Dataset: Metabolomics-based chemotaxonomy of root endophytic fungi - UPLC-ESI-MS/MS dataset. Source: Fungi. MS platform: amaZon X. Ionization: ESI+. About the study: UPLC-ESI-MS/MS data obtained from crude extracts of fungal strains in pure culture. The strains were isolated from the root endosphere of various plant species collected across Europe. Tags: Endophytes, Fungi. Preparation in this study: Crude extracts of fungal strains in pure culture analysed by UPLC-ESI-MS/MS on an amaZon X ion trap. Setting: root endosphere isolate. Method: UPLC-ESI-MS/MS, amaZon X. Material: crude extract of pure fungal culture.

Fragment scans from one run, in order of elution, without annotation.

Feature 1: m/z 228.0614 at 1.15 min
TALL (>50%): 110.0887 208.0438
MEDIUM (15-50%): 127.0847 170.0730 209.1158
SHORT (<15%): 100.0716 165.0410 181.0284 193.0991 208.8733

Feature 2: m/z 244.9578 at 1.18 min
TALL (>50%): 120.0625 186.1997 217.0449
MEDIUM (15-50%): 227.0607
SHORT (<15%): 144.0260 179.9593 187.1074 208.2008 220.9286 227.9905

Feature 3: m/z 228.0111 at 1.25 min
TALL (>50%): 110.1199 152.9756 170.0492 181.1961 208.0799 209.1024
MEDIUM (15-50%): 100.1113 126.1466 186.8528 196.0810

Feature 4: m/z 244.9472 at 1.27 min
TALL (>50%): 120.1058 186.1792 217.1011
MEDIUM (15-50%): 215.0893
SHORT (<15%): 144.1008 187.1400 225.0243 226.1705 228.0700 242.9913

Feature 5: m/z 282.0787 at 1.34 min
TALL (>50%): 247.2074 265.2377
MEDIUM (15-50%): 149.1346 163.1440 177.1171
SHORT (<15%): 109.1426 125.0596 135.1559 170.1553 263.1695

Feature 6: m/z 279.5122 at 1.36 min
TALL (>50%): 264.0459
MEDIUM (15-50%): 157.0918 171.0812
SHORT (<15%): 170.0925 172.0975 221.0511 236.1131 245.2289 261.0905 265.0446

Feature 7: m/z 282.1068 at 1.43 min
TALL (>50%): 247.2147 265.2242
MEDIUM (15-50%): 135.1046 163.2065 263.1831
SHORT (<15%): 121.1376 139.0659 149.1308 153.0386 165.1915

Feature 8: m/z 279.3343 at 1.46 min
TALL (>50%): 157.0736 264.0438
MEDIUM (15-50%): 171.0825 265.0063
SHORT (<15%): 170.0558 205.9408 220.1184 233.9901 236.0527 245.1372

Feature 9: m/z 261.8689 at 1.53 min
TALL (>50%): 136.0604 233.0979
SHORT (<15%): 120.0248 137.0369 147.0192 155.0484 187.9995 215.9994 243.0851 244.0755

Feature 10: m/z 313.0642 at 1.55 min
TALL (>50%): 109.1208 123.0998 172.1834 226.9892 228.1376 294.0458 295.0699
MEDIUM (15-50%): 151.1648 219.1670 254.0444

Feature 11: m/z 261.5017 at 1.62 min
TALL (>50%): 136.0801
MEDIUM (15-50%): 233.0342
SHORT (<15%): 107.0648 147.0458 155.0218 177.0988 216.1418 225.0088 243.1081 243.9829

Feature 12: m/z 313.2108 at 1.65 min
TALL (>50%): 228.1100
MEDIUM (15-50%): 111.0645 147.0652 237.0892 253.1237 253.9794 281.1087 293.2375 295.7659 297.9953
